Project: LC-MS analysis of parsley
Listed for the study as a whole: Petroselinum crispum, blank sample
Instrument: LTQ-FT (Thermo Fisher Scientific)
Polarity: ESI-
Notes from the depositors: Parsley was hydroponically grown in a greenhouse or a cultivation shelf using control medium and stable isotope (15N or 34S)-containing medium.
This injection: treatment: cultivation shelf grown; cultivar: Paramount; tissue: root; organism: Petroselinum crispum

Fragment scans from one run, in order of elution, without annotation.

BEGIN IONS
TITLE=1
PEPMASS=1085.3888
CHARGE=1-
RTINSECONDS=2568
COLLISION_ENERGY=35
446.2726 237
694.9885 166
729.5021 220
743.1753 428
863.1285 766
896.8289 999
905.8068 370
909.3208 557
923.1316 97
923.7759 898
947.2125 339
1023.8005 204
1037.6281 858
1049.5323 413
1055.1927 624
1067.4974 693
END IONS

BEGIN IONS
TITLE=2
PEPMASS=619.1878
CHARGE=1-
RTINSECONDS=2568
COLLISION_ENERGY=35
254.2027 162
285.3406 109
303.2908 223
411.2867 155
434.3898 110
448.4612 107
457.3863 78
489.5475 84
499.2955 86
503.3965 104
513.9776 233
515.2249 233
529.1273 88
539.8316 99
540.4366 155
541.3192 179
573.0406 230
575.1981 178
583.3112 999
584.5515 167
600.3755 836
601.3764 563
END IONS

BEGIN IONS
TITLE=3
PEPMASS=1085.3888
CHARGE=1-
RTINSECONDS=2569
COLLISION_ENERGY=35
383.4656 626
437.4031 724
466.0602 509
728.2458 151
769.3784 141
824.2349 343
896.4451 185
905.3015 151
965.4769 151
1036.9667 999
1054.2107 286
1056.6257 899
1068.3145 332
END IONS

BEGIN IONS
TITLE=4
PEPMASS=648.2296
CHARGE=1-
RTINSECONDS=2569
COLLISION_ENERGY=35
248.8108 454
272.2304 240
292.1596 64
356.0895 69
398.4911 74
400.2758 113
445.3944 225
470.2150 158
483.1335 96
486.1531 136
519.3719 395
543.4524 98
554.1581 97
560.4343 75
572.2578 399
595.5875 52
601.7781 305
604.2606 999
626.7166 102
628.2857 296
630.1103 307
630.8682 365
END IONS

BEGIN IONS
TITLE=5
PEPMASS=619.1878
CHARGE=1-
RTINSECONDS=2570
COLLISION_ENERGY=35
303.2820 118
340.3642 71
373.2628 65
490.4600 57
497.1696 79
499.9693 82
503.3362 116
514.7510 209
515.5733 135
540.2820 255
541.3300 56
543.1227 57
545.3206 98
557.2565 190
559.4638 88
573.1121 87
574.3239 93
575.2458 174
583.3817 999
584.3278 471
600.3100 958
601.3212 305
END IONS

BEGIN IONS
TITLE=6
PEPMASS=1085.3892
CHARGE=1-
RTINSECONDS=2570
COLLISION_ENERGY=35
656.0334 219
716.5347 287
744.3510 390
852.8722 158
923.2434 290
944.9501 184
1000.5457 201
1015.6458 186
1036.6534 166
1043.3857 279
1068.3430 999
END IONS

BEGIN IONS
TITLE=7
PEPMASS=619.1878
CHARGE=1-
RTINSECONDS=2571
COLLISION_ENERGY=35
302.1613 55
375.1375 55
426.8533 54
439.1540 128
456.2237 82
491.2455 57
497.4715 137
498.2742 63
501.3624 56
513.0075 55
515.8228 232
530.5421 126
541.3450 343
544.5134 106
558.8675 95
575.1068 168
577.1395 53
584.2845 999
585.2803 147
590.2309 56
601.2939 982
602.4239 300
END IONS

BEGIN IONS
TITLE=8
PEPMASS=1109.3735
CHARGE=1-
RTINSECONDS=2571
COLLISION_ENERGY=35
375.9775 134
383.0909 423
519.6301 522
931.0873 251
1035.3008 999
1065.6421 478
1078.5330 971
END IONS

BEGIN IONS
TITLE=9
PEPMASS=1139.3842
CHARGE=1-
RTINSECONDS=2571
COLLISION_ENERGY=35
665.4553 336
750.3572 584
781.6299 373
1057.9578 999
1120.4890 924
END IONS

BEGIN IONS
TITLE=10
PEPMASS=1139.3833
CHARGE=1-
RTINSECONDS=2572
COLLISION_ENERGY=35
319.2802 689
675.4000 379
679.1991 875
718.3700 269
763.3182 295
801.4121 296
933.3217 373
945.6381 608
1019.5040 849
1121.5326 999
END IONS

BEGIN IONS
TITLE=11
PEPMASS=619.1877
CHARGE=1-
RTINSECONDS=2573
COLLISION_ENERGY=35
303.1110 101
371.1512 51
412.0730 42
413.2768 78
439.4001 110
487.5341 56
497.5760 45
515.3069 74
516.1241 65
540.2878 36
541.2789 245
542.1210 44
551.2333 39
571.2004 76
575.2299 42
576.2141 63
584.2463 993
585.2498 231
592.2994 40
600.6577 127
601.3317 999
602.1418 240
END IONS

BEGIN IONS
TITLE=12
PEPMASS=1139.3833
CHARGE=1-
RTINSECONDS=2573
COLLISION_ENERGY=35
588.0070 552
613.1375 526
636.0353 653
651.3229 307
782.2905 925
989.3452 480
1020.2565 675
1108.3667 999
1109.8740 254
1122.2024 505
END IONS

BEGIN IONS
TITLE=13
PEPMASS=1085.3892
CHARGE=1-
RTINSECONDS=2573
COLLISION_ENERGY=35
553.3728 117
577.4133 45
637.1823 49
697.1472 98
715.3798 35
729.4416 192
739.3831 39
853.5663 44
890.2469 31
891.3828 999
910.2943 52
983.8508 31
1001.2963 41
1017.2955 43
1043.5840 31
1057.5026 76
END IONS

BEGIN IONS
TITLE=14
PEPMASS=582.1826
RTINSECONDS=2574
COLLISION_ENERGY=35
209.9014 141
286.3596 155
314.2324 149
329.2985 464
335.3850 235
374.9570 164
405.2597 355
406.3077 196
448.2772 213
448.9852 227
450.0668 121
467.6771 612
488.2988 279
491.9403 323
494.2751 323
506.5214 313
535.3251 386
537.5671 193
538.4069 179
552.4843 202
563.4603 260
564.4683 999
END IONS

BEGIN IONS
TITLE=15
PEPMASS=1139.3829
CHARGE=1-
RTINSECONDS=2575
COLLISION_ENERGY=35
588.4958 569
710.3462 275
816.4994 388
833.2029 999
900.5183 489
920.7961 127
1004.1337 241
END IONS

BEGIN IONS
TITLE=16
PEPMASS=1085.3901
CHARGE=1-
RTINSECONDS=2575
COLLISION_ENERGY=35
427.4964 168
579.2010 128
589.4315 83
601.4587 86
631.3088 267
637.7039 129
697.2850 264
699.0883 175
715.2566 893
727.5522 162
728.8937 119
729.5842 115
736.3729 69
891.0483 999
905.7448 599
925.4314 198
1001.5378 78
1012.7134 191
1025.6141 146
1065.1653 319
1067.2228 364
1069.6229 445
END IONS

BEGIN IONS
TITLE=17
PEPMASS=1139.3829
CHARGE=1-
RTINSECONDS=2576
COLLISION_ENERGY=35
646.4069 184
782.5531 273
963.3802 198
1012.6619 88
1054.4325 163
1097.5106 999
END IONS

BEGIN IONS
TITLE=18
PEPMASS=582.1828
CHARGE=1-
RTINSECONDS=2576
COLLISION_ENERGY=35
207.8934 180
222.9526 167
236.1713 103
329.2386 175
344.0980 128
405.1472 89
414.3560 293
419.9023 398
425.1720 132
448.4205 89
450.2111 185
473.9197 99
489.4343 153
537.5512 334
538.5379 376
544.6296 207
545.6133 107
546.2382 317
552.2800 132
559.8415 268
563.6736 999
564.5069 476
END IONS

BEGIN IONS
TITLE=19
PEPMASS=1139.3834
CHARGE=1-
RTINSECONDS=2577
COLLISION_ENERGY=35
679.3119 698
755.1603 950
950.5765 213
979.4270 976
1009.4553 230
1050.9916 155
1097.5569 999
1122.2393 948
END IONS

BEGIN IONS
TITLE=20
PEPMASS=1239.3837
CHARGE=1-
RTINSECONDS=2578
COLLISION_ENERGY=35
701.1086 356
881.5671 463
1066.4135 999
1077.2065 495
1136.5367 777
1220.1277 131
1223.8090 482
END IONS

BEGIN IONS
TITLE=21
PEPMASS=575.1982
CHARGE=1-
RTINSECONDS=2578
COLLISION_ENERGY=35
174.8822 113
178.9472 354
193.9971 195
209.1033 298
251.2684 181
284.9249 127
371.1802 461
385.2409 125
413.1912 999
415.3062 235
417.3109 127
457.3977 107
461.3689 118
483.2023 167
515.3227 265
529.6013 153
531.3467 415
533.4418 550
539.2418 120
545.1196 111
557.3878 338
560.2631 517
END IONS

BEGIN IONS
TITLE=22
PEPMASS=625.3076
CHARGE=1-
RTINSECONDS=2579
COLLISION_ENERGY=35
579.4360 999
END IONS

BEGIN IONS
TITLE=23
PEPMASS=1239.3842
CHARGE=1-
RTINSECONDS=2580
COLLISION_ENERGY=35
736.0069 168
881.1925 258
1006.4648 541
1076.2571 102
1076.8921 999
1221.1359 135
END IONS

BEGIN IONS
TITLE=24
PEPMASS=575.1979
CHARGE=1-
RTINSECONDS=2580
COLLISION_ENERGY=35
178.8387 168
209.1472 679
233.0701 114
235.1958 98
251.2523 85
277.1651 47
301.1655 54
337.0914 145
371.0664 690
394.1912 160
413.2932 999
444.4572 75
485.3572 311
489.2152 180
496.4118 110
515.3174 447
529.3808 195
531.4261 439
533.4260 413
545.1926 67
557.2248 779
560.3788 324
END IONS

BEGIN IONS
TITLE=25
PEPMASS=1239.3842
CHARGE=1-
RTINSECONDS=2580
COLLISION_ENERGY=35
767.3427 38
1101.2389 111
1140.3030 161
1197.0093 282
1198.2770 209
1212.4695 204
1221.8134 999
END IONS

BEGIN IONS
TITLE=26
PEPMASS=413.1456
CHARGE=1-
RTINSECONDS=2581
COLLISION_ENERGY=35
178.9948 99
194.0860 218
209.0256 999
353.2896 48
371.2261 38
END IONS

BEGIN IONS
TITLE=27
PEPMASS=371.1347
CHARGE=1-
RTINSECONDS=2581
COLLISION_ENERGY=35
194.0296 64
209.0103 999
END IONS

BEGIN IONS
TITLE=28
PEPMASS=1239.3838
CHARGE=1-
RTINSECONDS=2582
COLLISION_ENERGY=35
485.4955 560
618.4670 200
634.2178 137
744.2335 402
881.7096 174
882.3282 162
1006.0863 227
1137.3630 95
1153.9478 305
1196.0328 999
1209.2130 710
END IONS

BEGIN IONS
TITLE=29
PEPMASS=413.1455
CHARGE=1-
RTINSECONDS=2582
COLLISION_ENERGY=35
179.0459 68
194.0919 176
209.0376 999
353.2352 35
END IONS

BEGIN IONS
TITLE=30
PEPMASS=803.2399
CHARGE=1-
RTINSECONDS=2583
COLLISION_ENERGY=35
341.2219 91
389.1666 149
413.2869 748
431.1941 92
607.2734 999
621.2720 43
755.3356 43
785.2241 37
END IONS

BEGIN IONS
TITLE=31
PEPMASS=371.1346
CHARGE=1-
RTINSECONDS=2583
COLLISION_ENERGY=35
194.0755 70
209.0127 999
END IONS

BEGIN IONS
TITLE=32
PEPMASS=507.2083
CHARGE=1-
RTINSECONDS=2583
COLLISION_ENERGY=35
155.0016 92
156.9934 117
174.9429 116
252.8932 123
267.0149 96
327.0483 131
331.1312 472
335.2094 150
336.0037 133
341.0976 295
345.3386 419
389.1637 684
421.2126 277
445.2955 280
446.5259 94
447.2899 330
461.1539 879
463.2881 307
471.3937 550
477.2034 94
479.1450 92
489.3456 999
END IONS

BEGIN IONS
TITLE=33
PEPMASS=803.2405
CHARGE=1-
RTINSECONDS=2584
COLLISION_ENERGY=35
341.1762 90
371.2175 35
389.1414 160
413.1926 699
431.1617 97
607.1832 999
755.2009 45
END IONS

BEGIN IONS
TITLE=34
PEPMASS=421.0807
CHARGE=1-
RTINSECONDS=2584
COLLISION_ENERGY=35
241.0656 999
END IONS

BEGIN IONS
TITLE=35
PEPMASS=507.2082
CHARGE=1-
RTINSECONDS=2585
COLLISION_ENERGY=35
192.9271 73
311.0820 43
327.1775 84
341.1638 81
345.2019 121
389.1874 75
447.2925 132
460.2613 36
461.3535 999
463.2477 94
476.9283 71
488.5149 70
489.3593 213
END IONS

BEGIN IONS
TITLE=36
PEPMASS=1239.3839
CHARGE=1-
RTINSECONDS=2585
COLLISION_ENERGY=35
783.3727 598
826.3940 385
926.3435 619
1078.0039 999
1119.2283 784
1155.2621 700
1204.5991 633
END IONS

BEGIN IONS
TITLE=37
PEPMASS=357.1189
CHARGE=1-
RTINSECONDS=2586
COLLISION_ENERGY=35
123.0013 77
166.9344 999
251.1542 48
311.1305 69
325.2024 52
342.1732 654
END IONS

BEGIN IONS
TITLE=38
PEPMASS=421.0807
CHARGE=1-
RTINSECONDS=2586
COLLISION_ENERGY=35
241.0059 999
END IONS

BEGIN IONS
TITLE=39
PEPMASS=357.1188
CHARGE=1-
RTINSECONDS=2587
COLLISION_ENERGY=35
123.0283 56
166.9902 999
250.9884 51
311.1796 74
325.1619 44
342.2204 664
END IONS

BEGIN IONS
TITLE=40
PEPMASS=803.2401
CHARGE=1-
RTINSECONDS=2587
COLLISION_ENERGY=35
341.2022 80
389.1230 132
413.2175 716
414.2673 110
431.2089 58
607.1916 999
608.2078 204
755.1478 40
785.2436 45
END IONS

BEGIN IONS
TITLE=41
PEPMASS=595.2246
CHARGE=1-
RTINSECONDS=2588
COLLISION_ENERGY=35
269.1380 999
270.1096 511
271.1177 832
375.4045 42
399.3469 34
413.1671 206
431.3193 141
432.3077 53
433.2213 281
465.3204 45
475.2872 40
535.4292 32
547.3084 520
549.2964 41
564.2951 38
577.5656 55
END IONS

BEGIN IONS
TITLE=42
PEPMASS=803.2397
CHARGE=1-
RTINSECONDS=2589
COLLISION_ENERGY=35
341.1783 93
389.1372 116
413.1885 709
414.3049 137
431.2498 75
607.2266 999
608.2698 278
755.2191 51
785.1783 35
END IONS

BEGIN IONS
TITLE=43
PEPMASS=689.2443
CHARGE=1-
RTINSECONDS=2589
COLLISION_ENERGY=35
311.1937 999
363.2773 190
377.2543 120
507.1541 36
643.2831 79
645.4498 31
END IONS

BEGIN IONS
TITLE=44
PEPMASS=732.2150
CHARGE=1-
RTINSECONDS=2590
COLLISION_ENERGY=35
269.0640 642
462.2564 163
545.2890 374
563.2309 956
605.2236 999
END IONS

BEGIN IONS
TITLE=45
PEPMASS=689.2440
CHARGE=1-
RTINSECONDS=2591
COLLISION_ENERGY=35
311.1815 999
363.3207 198
377.2277 118
643.2592 70
645.2647 35
END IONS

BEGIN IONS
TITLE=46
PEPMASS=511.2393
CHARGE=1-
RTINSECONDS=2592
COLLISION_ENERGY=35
349.4172 35
431.2723 76
465.3327 999
467.3075 389
493.5685 37
END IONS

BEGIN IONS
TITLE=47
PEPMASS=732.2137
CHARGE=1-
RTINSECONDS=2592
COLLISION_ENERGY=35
269.0593 607
462.2354 215
545.2510 367
563.2424 946
569.3517 49
570.4744 30
605.2770 999
688.2738 48
END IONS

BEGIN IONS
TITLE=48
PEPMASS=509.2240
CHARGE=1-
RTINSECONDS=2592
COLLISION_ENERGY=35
463.2644 999
END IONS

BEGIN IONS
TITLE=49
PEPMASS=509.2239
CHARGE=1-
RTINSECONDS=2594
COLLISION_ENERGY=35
463.3004 999
473.2737 33
END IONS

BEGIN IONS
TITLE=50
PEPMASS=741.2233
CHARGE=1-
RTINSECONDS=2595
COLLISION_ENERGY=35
371.3649 78
521.4399 96
527.1579 157
545.2793 999
561.4109 159
564.5179 109
565.3765 350
573.1693 86
582.3796 133
594.4294 86
615.0104 160
639.0536 86
653.2243 162
655.5200 150
661.2701 121
667.5020 114
693.1879 233
695.4467 506
697.1442 976
705.4438 300
719.4543 80
723.3345 748
END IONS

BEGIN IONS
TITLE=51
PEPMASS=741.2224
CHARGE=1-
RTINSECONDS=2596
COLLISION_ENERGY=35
311.1512 56
471.1825 49
489.3193 70
493.5906 65
515.4088 131
525.1870 49
545.3677 309
553.6591 68
563.3319 48
564.3121 124
565.3588 210
567.3403 74
573.2433 72
603.5825 70
607.3111 64
655.4529 61
679.2346 64
693.2166 52
695.1683 496
697.1451 999
722.4052 145
723.4066 400
END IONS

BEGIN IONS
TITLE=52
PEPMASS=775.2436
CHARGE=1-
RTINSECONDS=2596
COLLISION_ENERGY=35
341.1715 186
361.2673 69
373.1862 75
389.2147 133
431.1369 98
450.4587 60
481.3525 94
575.4435 62
579.2217 999
619.2505 73
633.2744 67
646.3137 46
649.3499 66
679.0723 53
727.2556 460
729.0393 76
731.2067 373
743.0725 55
748.2680 52
757.1385 280
760.2715 99
766.5620 72
END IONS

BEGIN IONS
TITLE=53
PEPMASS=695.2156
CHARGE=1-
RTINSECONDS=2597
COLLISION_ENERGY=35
262.9945 42
269.1644 999
311.1774 70
353.2426 49
431.2547 123
443.2354 86
545.2221 341
563.2277 267
575.1729 47
END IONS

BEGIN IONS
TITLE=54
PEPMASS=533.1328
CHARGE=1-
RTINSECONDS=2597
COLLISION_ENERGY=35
151.9520 47
161.1576 76
166.9971 311
178.9868 163
203.0869 145
209.1129 544
221.1578 277
262.7910 64
309.3482 62
323.1423 110
327.1257 32
353.1787 63
371.2981 123
403.0990 45
411.2421 32
448.3207 36
471.2216 96
485.0180 31
487.2503 84
489.2683 999
513.9948 84
515.4379 70
END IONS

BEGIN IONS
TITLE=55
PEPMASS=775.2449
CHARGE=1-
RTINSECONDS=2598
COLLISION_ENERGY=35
271.1887 68
341.2435 238
359.0956 81
383.3101 53
389.1638 282
518.5883 51
563.7283 89
564.8128 61
579.2941 999
613.3431 151
627.4572 94
697.5037 58
698.3958 45
713.4147 51
727.2747 429
729.4326 84
730.3369 63
731.2286 103
731.8600 60
739.4092 169
756.6386 127
757.3412 304
END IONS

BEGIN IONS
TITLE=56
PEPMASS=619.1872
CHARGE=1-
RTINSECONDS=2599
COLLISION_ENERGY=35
368.2463 56
371.3873 84
413.0889 166
425.2408 45
435.3608 102
445.4549 69
483.3683 46
499.1915 154
516.4713 78
540.7627 53
542.4038 122
543.4166 56
547.4604 150
558.0633 58
574.3317 52
575.1840 112
577.5181 171
578.3703 60
585.5010 309
586.2834 75
602.4611 999
603.4623 46
END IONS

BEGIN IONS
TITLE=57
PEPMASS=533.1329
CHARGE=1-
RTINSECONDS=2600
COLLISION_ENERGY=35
152.0062 39
161.0084 71
166.9798 231
179.0663 114
194.0302 128
203.1156 88
209.1072 999
221.0287 317
245.2036 34
262.8322 38
309.1462 83
323.1941 281
327.2731 97
365.1344 66
371.3814 37
403.1880 30
411.2271 79
470.8840 85
487.3541 56
488.6851 91
489.4006 772
515.2170 60
END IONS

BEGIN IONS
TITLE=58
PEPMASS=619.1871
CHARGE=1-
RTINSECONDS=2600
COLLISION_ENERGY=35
253.1658 34
303.2878 72
371.1031 49
372.4446 37
384.9752 90
443.4062 92
469.9755 57
497.4293 33
498.2402 55
540.4668 143
541.3326 158
545.2468 48
559.0376 118
573.4348 89
575.4286 97
583.3419 219
584.3996 697
600.3561 314
601.4149 999
END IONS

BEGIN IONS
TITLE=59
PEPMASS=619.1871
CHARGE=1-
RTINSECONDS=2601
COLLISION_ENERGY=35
283.1503 172
327.3493 79
353.4114 81
380.1986 131
413.4904 123
440.2390 103
499.5096 105
533.2803 66
541.0919 66
542.3087 320
543.6146 126
547.4860 155
559.3746 95
561.1163 115
575.2432 317
576.4358 138
577.2687 296
578.3270 122
585.4905 539
586.2598 78
602.3146 999
603.3881 283
END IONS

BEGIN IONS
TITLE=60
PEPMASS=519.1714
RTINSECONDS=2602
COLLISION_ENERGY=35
176.8586 57
240.7400 85
286.2464 62
299.1948 51
313.9507 214
325.1891 64
339.3801 149
342.1229 57
357.3076 91
372.6696 69
386.2692 71
387.3495 94
431.0051 84
432.3367 160
445.4955 122
458.4011 114
459.2889 999
473.5637 138
474.2107 46
475.4720 84
489.7980 46
501.1744 452
END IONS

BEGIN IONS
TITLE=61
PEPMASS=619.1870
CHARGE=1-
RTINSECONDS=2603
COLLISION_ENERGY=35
183.2320 72
241.1707 36
296.2498 60
305.0758 51
321.3160 57
359.1442 37
406.3162 92
413.2226 85
439.3005 57
443.4023 137
474.3082 83
487.4026 30
490.6876 49
541.4213 358
555.2214 210
575.1447 97
583.9680 837
584.5909 276
589.4111 37
600.3851 94
601.3528 999
END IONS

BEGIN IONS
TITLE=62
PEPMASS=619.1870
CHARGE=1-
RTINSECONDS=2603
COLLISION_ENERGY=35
255.1180 56
308.2393 109
413.4053 47
439.1841 103
444.3619 178
487.4621 64
497.4716 64
517.2138 74
534.3036 58
540.3710 57
541.3899 260
542.2536 91
558.4253 74
574.5250 84
575.4200 72
576.0859 123
577.4802 66
584.4039 346
585.4477 108
601.3430 999
602.4756 212
611.0859 109
END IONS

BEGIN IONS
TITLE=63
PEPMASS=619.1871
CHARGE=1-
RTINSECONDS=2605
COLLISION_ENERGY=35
378.0882 83
413.3103 103
440.0845 112
443.4503 124
460.6664 139
463.2170 84
487.3733 258
501.3262 132
503.6157 304
504.3514 83
531.3615 117
532.8071 351
545.4051 93
548.7792 91
574.3974 97
576.4050 228
584.5188 504
585.4410 105
587.4683 106
592.5324 127
601.5276 999
602.3899 292
END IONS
